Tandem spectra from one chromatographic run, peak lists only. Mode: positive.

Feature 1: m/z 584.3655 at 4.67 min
85.0960 (31), 89.0553 (91), 121.0622 (22), 133.0826 (100), 144.0730 (46), 165.0883 (23), 166.0889 (56), 177.1101 (71), 188.1009 (73), 209.1148 (17), 210.1146 (47), 221.1382 (36), 232.1299 (46), 247.2064 (44), 254.1444 (24), 276.1543 (15), 289.1870 (21), 291.2296 (63), 311.2015 (28), 311.7030 (19), 407.2025 (50), 451.2282 (45), 495.2553 (36), 521.2938 (34), 521.7956 (20), 580.8378 (16), 581.3314 (37), 582.3376 (19)

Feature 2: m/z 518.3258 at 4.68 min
85.0959 (64), 89.0545 (98), 121.0605 (33), 124.0779 (16), 127.1453 (24), 133.0833 (100), 144.0754 (31), 155.0962 (23), 165.0883 (25), 166.0881 (58), 177.1098 (57), 188.1017 (65), 209.1125 (18), 210.1149 (45), 221.1347 (24), 232.1284 (40), 247.2043 (35), 254.1420 (28), 289.1878 (21), 291.2311 (40), 311.2023 (20), 407.2051 (22), 451.2304 (33), 455.2528 (26), 455.7637 (15), 495.2589 (22), 515.1663 (16), 518.3281 (30)

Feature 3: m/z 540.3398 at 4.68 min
85.0969 (32), 89.0545 (98), 121.0613 (28), 127.1457 (25), 133.0832 (100), 144.0759 (35), 147.0771 (14), 149.0558 (18), 165.0900 (33), 166.0881 (34), 177.1111 (46), 188.1037 (46), 210.1149 (28), 221.1398 (22), 232.1293 (25), 247.2056 (32), 254.1420 (20), 289.1873 (21), 291.2304 (40), 363.1757 (23), 407.2033 (39), 451.2287 (35), 477.2697 (18), 477.7694 (12), 495.2579 (25), 537.3115 (31), 537.8183 (13), 540.3392 (12)

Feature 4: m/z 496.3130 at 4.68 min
85.0964 (56), 87.0391 (10), 89.0553 (53), 102.0640 (11), 121.0619 (33), 127.1454 (22), 133.0821 (100), 144.0742 (14), 155.0983 (12), 165.0882 (26), 166.0880 (43), 177.1110 (45), 188.1020 (54), 209.1170 (15), 210.1152 (18), 221.1347 (20), 232.1311 (19), 243.1503 (9), 247.2059 (30), 254.1392 (10), 291.2310 (31), 363.1800 (18), 407.2017 (31), 408.2084 (10), 433.2433 (10), 451.2300 (25), 493.2930 (13), 496.3080 (12)

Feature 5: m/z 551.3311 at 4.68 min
80.0493 (1), 85.0967 (2), 89.0548 (5), 102.0636 (1), 121.0614 (3), 124.0766 (2), 133.0831 (10), 146.0906 (1), 155.0967 (3), 165.0877 (3), 175.0945 (1), 177.1101 (7), 188.1025 (1), 199.1236 (3), 209.1204 (1), 210.1143 (2), 221.1384 (4), 227.1998 (2), 243.1491 (1), 247.2052 (3), 291.2303 (2), 451.2288 (1), 477.2626 (1), 548.3238 (5), 548.3803 (1), 548.8260 (4), 549.3417 (3), 551.3301 (100)

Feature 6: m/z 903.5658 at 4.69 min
899.6124 (2), 900.6158 (1), 901.5511 (1), 903.5641 (100)

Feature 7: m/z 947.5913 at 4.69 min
861.4880 (1), 943.6418 (2), 944.6339 (1), 945.5745 (1), 947.5901 (100)

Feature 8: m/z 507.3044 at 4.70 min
80.0496 (2), 85.0953 (2), 87.0394 (1), 89.0548 (4), 102.0635 (1), 121.0620 (4), 124.0771 (2), 133.0823 (8), 147.0773 (1), 155.0972 (4), 165.0874 (3), 166.0923 (1), 177.1110 (8), 188.1022 (1), 190.1199 (1), 193.1171 (1), 199.1251 (3), 210.1128 (1), 221.1375 (2), 233.0773 (1), 247.2038 (2), 291.2329 (2), 407.2035 (1), 504.2953 (5), 504.3536 (2), 504.7961 (5), 505.3153 (3), 507.3042 (100)

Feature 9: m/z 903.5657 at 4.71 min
133.0820 (1), 817.4542 (1), 899.6137 (2), 900.6230 (1), 901.5471 (2), 903.5637 (100)

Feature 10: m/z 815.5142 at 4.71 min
729.4022 (1), 811.5625 (1), 812.5560 (1), 813.4965 (1), 815.5119 (100)

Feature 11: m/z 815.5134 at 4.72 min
729.4048 (1), 811.5594 (2), 812.5529 (1), 813.5067 (1), 815.5120 (100)

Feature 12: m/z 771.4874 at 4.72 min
685.3769 (1), 767.5238 (1), 768.5433 (1), 769.3585 (1), 769.4761 (1), 771.4858 (100)

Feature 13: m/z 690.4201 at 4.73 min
85.0967 (2), 87.0398 (2), 89.0557 (6), 124.0776 (2), 133.0808 (7), 155.0993 (2), 163.1095 (1), 165.0923 (1), 177.1119 (6), 178.1142 (1), 184.0724 (1), 199.1232 (3), 221.1364 (1), 243.1530 (4), 261.2195 (3), 265.1642 (2), 305.2439 (2), 337.1038 (3), 379.1522 (8), 380.1523 (1), 686.4509 (2), 687.4105 (3), 687.4745 (1), 687.9371 (10), 688.4362 (9), 688.5194 (1), 688.8918 (1), 690.4155 (100)

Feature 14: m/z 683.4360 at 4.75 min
133.0824 (1), 177.1104 (1), 597.3265 (1), 680.4777 (1), 681.4096 (1), 683.4332 (100)

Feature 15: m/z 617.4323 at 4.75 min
85.0963 (4), 87.0386 (4), 89.0555 (21), 121.0615 (6), 133.0827 (31), 165.0890 (9), 166.0875 (6), 177.1090 (11), 209.1156 (4), 221.1400 (7), 247.2071 (8), 248.2084 (5), 254.1432 (3), 265.1671 (4), 273.2229 (4), 291.2312 (20), 292.2348 (5), 319.2251 (22), 320.2321 (5), 335.2581 (9), 379.1493 (4), 455.9870 (5), 475.9912 (4), 491.2830 (7), 540.0048 (11), 558.0181 (8), 615.3506 (4), 617.4256 (100)

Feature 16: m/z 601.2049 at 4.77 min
87.0390 (1), 89.0550 (2), 121.0625 (1), 133.0824 (4), 141.1608 (1), 177.1089 (4), 199.1206 (1), 221.1374 (2), 233.0804 (5), 261.1122 (1), 261.2223 (1), 262.2240 (1), 265.1682 (1), 265.2495 (1), 279.2380 (1), 354.2964 (1), 365.1325 (1), 381.0973 (6), 382.0942 (2), 421.1317 (1), 479.1661 (6), 480.1711 (3), 597.3829 (2), 598.3865 (5), 598.4870 (1), 599.3495 (1), 599.4006 (2), 601.2047 (100)

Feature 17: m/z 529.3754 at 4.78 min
85.0953 (5), 87.0383 (2), 89.0558 (14), 90.0590 (2), 121.0623 (4), 127.1435 (3), 133.0825 (35), 144.0724 (5), 165.0898 (9), 177.1102 (16), 188.1012 (5), 209.1176 (8), 210.1156 (10), 211.1304 (4), 221.1345 (4), 247.2058 (9), 276.1577 (3), 289.1658 (3), 291.2307 (20), 292.2370 (4), 315.1740 (3), 333.1947 (2), 335.2632 (3), 399.2755 (2), 403.2328 (12), 404.2392 (2), 527.3312 (6), 529.3719 (100)

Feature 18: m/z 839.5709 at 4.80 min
835.6166 (2), 836.6255 (1), 837.5542 (3), 839.5685 (100)

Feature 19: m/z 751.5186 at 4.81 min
748.4429 (1), 749.5040 (5), 751.5175 (100)

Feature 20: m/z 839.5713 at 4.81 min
835.6193 (2), 836.6174 (1), 837.5536 (2), 839.5698 (100)

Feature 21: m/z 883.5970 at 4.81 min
879.6400 (2), 880.6474 (1), 881.5753 (2), 883.5959 (100)

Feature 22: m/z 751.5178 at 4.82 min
747.5657 (1), 748.5650 (1), 749.5007 (3), 751.5179 (100)

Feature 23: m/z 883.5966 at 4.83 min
133.0812 (1), 879.6379 (1), 880.6476 (1), 881.5837 (1), 881.6389 (1), 883.5954 (100)

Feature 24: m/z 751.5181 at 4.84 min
749.5002 (1), 751.5181 (100)

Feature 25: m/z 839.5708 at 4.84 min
835.6119 (2), 836.6175 (1), 837.5532 (5), 839.5699 (100)

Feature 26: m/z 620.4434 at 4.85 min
540.0042 (4), 558.0164 (2), 617.4217 (7), 618.4284 (3), 620.4423 (100)

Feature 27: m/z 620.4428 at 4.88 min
540.0055 (3), 617.4208 (2), 620.4429 (100)

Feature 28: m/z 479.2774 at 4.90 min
133.0823 (5), 136.9965 (27), 191.0076 (6), 193.0601 (14), 200.9962 (6), 219.0037 (100), 220.0088 (8), 237.0151 (11), 249.1219 (9), 275.0681 (27), 293.0787 (29), 294.0802 (4), 349.1413 (63), 350.1432 (9), 405.2030 (27), 406.2087 (6), 423.2141 (27), 465.3800 (6), 477.3213 (5), 479.2781 (58)

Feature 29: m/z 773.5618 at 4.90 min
85.0959 (6), 87.0396 (4), 89.0547 (36), 113.1285 (9), 117.0871 (8), 127.1448 (5), 131.0679 (5), 133.0829 (70), 134.0877 (5), 175.0950 (5), 177.1101 (48), 183.2093 (16), 219.1237 (3), 221.1375 (17), 227.2366 (7), 265.1642 (9), 271.2622 (20), 272.2663 (4), 309.1926 (7), 315.2920 (14), 316.2958 (4), 353.2179 (8), 359.3162 (4), 397.2481 (4), 591.3589 (9), 592.3668 (4), 729.5303 (3), 773.5596 (100)

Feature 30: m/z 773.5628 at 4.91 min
85.0964 (7), 89.0547 (25), 99.1116 (5), 113.1294 (6), 117.0866 (9), 127.1435 (3), 131.0670 (3), 133.0825 (67), 134.0856 (6), 161.1144 (5), 175.0938 (5), 177.1103 (43), 183.2082 (16), 221.1366 (19), 227.2388 (6), 265.1639 (13), 271.2620 (14), 272.2663 (4), 283.1764 (3), 309.1914 (7), 315.2910 (16), 316.2928 (4), 327.2025 (4), 353.2183 (7), 371.2235 (3), 397.2439 (4), 591.3576 (8), 773.5635 (100)

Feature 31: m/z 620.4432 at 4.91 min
540.0072 (2), 620.4430 (100)

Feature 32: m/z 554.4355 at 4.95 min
85.0957 (11), 89.0546 (63), 99.1121 (9), 113.1281 (9), 117.0873 (6), 127.1450 (9), 133.0828 (100), 134.0866 (7), 177.1102 (58), 178.1143 (5), 183.2090 (20), 221.1371 (17), 227.2354 (10), 265.1643 (9), 271.2627 (21), 272.2660 (5), 283.1751 (8), 315.2892 (16), 327.2012 (8), 371.2280 (48), 372.2318 (9), 465.3785 (5), 554.4349 (35)

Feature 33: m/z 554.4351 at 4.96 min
85.0960 (13), 89.0550 (56), 99.1125 (9), 113.1288 (9), 117.0872 (7), 127.1448 (7), 133.0830 (100), 134.0862 (6), 177.1106 (64), 178.1139 (7), 183.2094 (21), 221.1374 (19), 227.2368 (10), 239.1470 (5), 265.1651 (8), 271.2634 (21), 272.2667 (5), 283.1758 (7), 315.2901 (21), 327.2024 (8), 371.2286 (56), 372.2308 (10), 465.3793 (5), 509.4051 (6), 554.4354 (37)

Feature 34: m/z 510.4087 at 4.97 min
85.0965 (18), 89.0550 (71), 99.1125 (12), 113.1284 (12), 117.0875 (7), 127.1447 (9), 133.0828 (100), 134.0861 (7), 141.1609 (5), 177.1106 (56), 178.1137 (5), 183.2096 (21), 221.1382 (15), 227.2366 (8), 239.1474 (10), 265.1648 (4), 271.2630 (17), 283.1764 (8), 315.2896 (15), 327.2022 (54), 328.2040 (10), 510.4089 (26)

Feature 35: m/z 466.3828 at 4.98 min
85.0966 (19), 89.0550 (84), 99.1123 (10), 113.1288 (12), 117.0862 (4), 127.1447 (9), 133.0830 (100), 134.0861 (9), 141.1598 (5), 177.1103 (53), 178.1140 (5), 183.2088 (14), 195.1206 (8), 221.1373 (7), 227.2359 (5), 239.1490 (9), 271.2632 (13), 283.1750 (77), 284.1782 (11), 315.2890 (9), 466.3833 (30)

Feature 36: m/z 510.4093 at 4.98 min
85.0962 (15), 89.0548 (65), 99.1130 (8), 113.1286 (11), 117.0876 (6), 127.1449 (9), 133.0828 (100), 134.0854 (8), 177.1104 (52), 183.2095 (20), 221.1390 (10), 227.2363 (7), 239.1497 (8), 271.2623 (12), 283.1756 (7), 315.2889 (12), 327.2020 (51), 328.2054 (10), 510.4087 (22)

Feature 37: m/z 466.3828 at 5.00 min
85.0965 (17), 89.0550 (77), 90.0586 (5), 99.1130 (14), 113.1296 (11), 127.1444 (10), 133.0829 (100), 134.0856 (7), 177.1107 (52), 178.1147 (6), 183.2099 (21), 195.1222 (7), 221.1370 (8), 227.2363 (6), 239.1481 (8), 271.2649 (11), 283.1746 (87), 284.1775 (15), 315.2892 (8), 466.3841 (27)

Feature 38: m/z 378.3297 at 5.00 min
85.0962 (14), 89.0549 (48), 99.1132 (7), 107.0656 (7), 113.1288 (7), 127.1444 (6), 133.0825 (50), 151.0930 (8), 177.1113 (15), 183.2083 (7), 195.1217 (100), 196.1251 (10), 378.3303 (19)

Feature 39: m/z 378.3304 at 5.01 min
85.0954 (13), 89.0548 (47), 99.1116 (8), 107.0669 (5), 113.1291 (8), 127.1453 (6), 133.0825 (44), 151.0934 (8), 177.1105 (15), 183.2088 (8), 195.1209 (100), 196.1252 (11), 378.3298 (17)

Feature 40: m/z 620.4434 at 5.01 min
619.4396 (100), 620.4425 (32)

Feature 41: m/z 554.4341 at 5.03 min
85.0962 (13), 89.0548 (62), 99.1123 (6), 113.1284 (9), 117.0879 (6), 127.1447 (8), 133.0828 (100), 134.0863 (7), 177.1103 (55), 178.1132 (5), 183.2087 (21), 221.1379 (12), 227.2355 (8), 239.1477 (5), 265.1634 (6), 271.2629 (21), 272.2661 (4), 283.1768 (6), 315.2901 (14), 327.2007 (9), 371.2281 (42), 372.2304 (8), 554.4348 (30)

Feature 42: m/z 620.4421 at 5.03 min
540.0034 (3), 620.4428 (100)

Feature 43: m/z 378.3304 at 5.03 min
85.0961 (10), 89.0547 (48), 99.1123 (7), 107.0662 (7), 113.1289 (7), 133.0829 (41), 151.0944 (7), 177.1100 (15), 183.2090 (10), 195.1216 (100), 196.1246 (11), 378.3289 (14)

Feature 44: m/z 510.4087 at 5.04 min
85.0960 (14), 89.0548 (73), 90.0582 (5), 99.1124 (7), 113.1287 (9), 117.0871 (6), 127.1452 (7), 133.0828 (100), 134.0860 (8), 177.1105 (49), 178.1142 (6), 183.2095 (22), 221.1384 (12), 227.2366 (7), 239.1488 (7), 271.2630 (13), 283.1747 (6), 315.2899 (9), 327.2009 (53), 328.2041 (9), 510.4088 (21)

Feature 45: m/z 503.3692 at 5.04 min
87.0384 (7), 99.0785 (5), 108.0812 (31), 115.0716 (5), 117.0870 (19), 137.1036 (16), 157.1224 (6), 166.1254 (6), 175.1320 (27), 204.1530 (6), 233.1735 (11), 501.3762 (100)

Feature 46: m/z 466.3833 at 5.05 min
85.0957 (15), 89.0550 (83), 90.0585 (5), 99.1127 (9), 113.1277 (7), 127.1449 (6), 133.0829 (100), 134.0862 (6), 177.1103 (53), 178.1126 (6), 183.2090 (24), 195.1208 (11), 221.1364 (8), 227.2357 (6), 239.1487 (8), 271.2631 (15), 272.2679 (4), 283.1748 (88), 284.1786 (19), 315.2891 (8), 421.3525 (5), 466.3828 (26)

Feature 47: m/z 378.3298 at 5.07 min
85.0968 (9), 89.0548 (52), 99.1127 (4), 107.0660 (8), 113.1289 (4), 133.0828 (44), 134.0858 (5), 151.0946 (8), 177.1096 (13), 183.2100 (7), 195.1212 (100), 196.1251 (11), 378.3310 (12)

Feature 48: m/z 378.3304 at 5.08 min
85.0968 (6), 89.0546 (56), 107.0661 (7), 113.1296 (5), 133.0832 (55), 151.0945 (12), 177.1104 (15), 183.2089 (6), 195.1211 (100), 196.1251 (12), 378.3289 (13)

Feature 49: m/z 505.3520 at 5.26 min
501.3712 (2), 502.3799 (38), 503.3803 (12), 505.3498 (100)

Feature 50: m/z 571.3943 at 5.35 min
81.0252 (35), 99.0776 (8), 115.0709 (66), 117.0867 (31), 118.0907 (8), 133.0826 (9), 156.0905 (31), 157.1049 (18), 173.1153 (15), 175.1288 (17), 185.1141 (75), 186.1245 (34), 214.1359 (31), 215.1425 (11), 231.1601 (13), 243.1600 (13), 244.1651 (9), 271.1743 (8), 289.2050 (9), 311.1818 (16), 387.2305 (14), 413.3771 (8), 445.2773 (9), 505.3409 (8), 568.3358 (14), 568.3964 (10), 568.4388 (12), 569.4019 (100)

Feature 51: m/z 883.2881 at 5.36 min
89.0548 (6), 133.0841 (8), 177.1093 (5), 188.1025 (4), 232.1288 (4), 331.2041 (3), 581.3288 (3), 872.7961 (3), 879.0536 (3), 879.3164 (4), 879.3796 (4), 879.5289 (4), 879.5882 (7), 880.3464 (3), 880.3771 (3), 880.5928 (7), 880.8023 (3), 880.9731 (3), 881.0428 (4), 881.5032 (3), 881.5843 (5), 883.2873 (100)

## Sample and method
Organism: Homo sapiens
Mass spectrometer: maXis
Clinical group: healthy
Material: skin
Title: DrugMetabolism
